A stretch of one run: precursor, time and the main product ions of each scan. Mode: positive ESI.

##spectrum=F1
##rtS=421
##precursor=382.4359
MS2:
    94.045 : 5
    109.056 : 5
    110.891 : 5
    112.031 : 7
    113.077 : 5
    116.090 : 6
    158.188 : 5
    186.209 : 6
    214.245 : 6
    218.115 : 6
    241.126 : 5
    242.278 : 11
    270.317 : 6
    382.436 : 100
$$$$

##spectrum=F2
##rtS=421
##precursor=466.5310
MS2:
    85.083 : 16
    127.059 : 23
    167.128 : 16
    176.054 : 16
    190.107 : 17
    211.085 : 16
    250.045 : 16
    250.133 : 37
    250.184 : 21
    261.143 : 16
    284.286 : 16
    331.236 : 14
    353.222 : 14
    466.528 : 100
$$$$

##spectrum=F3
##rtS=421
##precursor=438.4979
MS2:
    85.080 : 15
    164.032 : 13
    184.891 : 15
    194.011 : 16
    239.062 : 13
    315.144 : 14
    323.153 : 12
    337.090 : 12
    353.184 : 13
    371.153 : 13
    399.208 : 14
    403.098 : 18
    424.185 : 13
    438.497 : 100
$$$$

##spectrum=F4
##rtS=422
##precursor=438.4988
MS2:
    87.028 : 15
    104.988 : 13
    110.040 : 14
    123.102 : 12
    133.072 : 15
    135.096 : 15
    149.008 : 12
    164.139 : 14
    252.251 : 12
    268.292 : 13
    281.241 : 12
    303.260 : 13
    306.317 : 12
    438.499 : 100
$$$$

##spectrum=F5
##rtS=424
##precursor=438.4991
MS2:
    112.031 : 5
    133.066 : 5
    142.146 : 5
    176.057 : 5
    186.072 : 6
    193.184 : 6
    214.243 : 8
    218.985 : 8
    242.280 : 6
    270.316 : 7
    341.176 : 5
    368.848 : 5
    436.400 : 5
    438.500 : 100
$$$$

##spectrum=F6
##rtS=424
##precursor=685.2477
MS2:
    109.083 : 11
    145.072 : 11
    146.098 : 11
    177.077 : 12
    188.821 : 11
    191.015 : 13
    284.317 : 13
    293.147 : 13
    407.236 : 13
    643.283 : 12
    645.308 : 15
    646.313 : 13
    683.474 : 15
    685.247 : 100
$$$$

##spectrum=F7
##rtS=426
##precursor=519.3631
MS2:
    134.990 : 11
    151.105 : 10
    254.209 : 10
    256.248 : 10
    270.307 : 15
    271.317 : 11
    295.104 : 17
    350.262 : 11
    351.174 : 10
    407.235 : 30
    451.271 : 10
    458.168 : 11
    516.721 : 11
    519.364 : 100
$$$$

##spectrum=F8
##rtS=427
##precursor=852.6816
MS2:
    80.022 : 7
    86.084 : 7
    112.969 : 6
    160.026 : 7
    184.062 : 100
    185.066 : 11
    249.072 : 7
    391.784 : 6
    438.494 : 6
    439.503 : 7
    444.292 : 6
    790.599 : 8
    850.666 : 12
    852.681 : 14
$$$$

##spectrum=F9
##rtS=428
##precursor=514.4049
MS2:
    61.942 : 8
    107.031 : 8
    107.944 : 8
    109.047 : 14
    131.073 : 9
    139.025 : 9
    153.041 : 12
    154.047 : 9
    181.037 : 100
    182.041 : 26
    199.048 : 22
    209.114 : 8
    266.130 : 9
    282.028 : 8
$$$$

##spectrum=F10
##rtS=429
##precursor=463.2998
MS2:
    62.086 : 12
    89.044 : 12
    107.027 : 12
    110.057 : 12
    111.061 : 13
    124.074 : 13
    184.883 : 13
    191.169 : 12
    244.854 : 12
    351.170 : 29
    352.174 : 15
    353.192 : 13
    425.124 : 11
    463.301 : 100
$$$$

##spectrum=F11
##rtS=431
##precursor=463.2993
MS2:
    97.081 : 17
    127.057 : 22
    137.046 : 16
    141.038 : 21
    162.037 : 14
    184.883 : 15
    237.173 : 15
    271.112 : 15
    348.237 : 14
    351.171 : 34
    352.180 : 14
    407.218 : 15
    461.400 : 14
    463.299 : 100
$$$$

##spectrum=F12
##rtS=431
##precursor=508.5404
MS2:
    97.083 : 12
    113.117 : 12
    140.079 : 16
    142.925 : 20
    211.157 : 11
    269.952 : 12
    270.311 : 13
    284.283 : 11
    303.184 : 15
    340.956 : 11
    464.528 : 13
    506.529 : 14
    506.562 : 15
    508.542 : 100
$$$$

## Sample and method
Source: Homo sapiens
Mass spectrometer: maXis
Run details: method: C18 reversed-phase, positive ESI, maXis qTOF; material: mouth rinse
Data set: Cross Sectional CF Sputum Samples
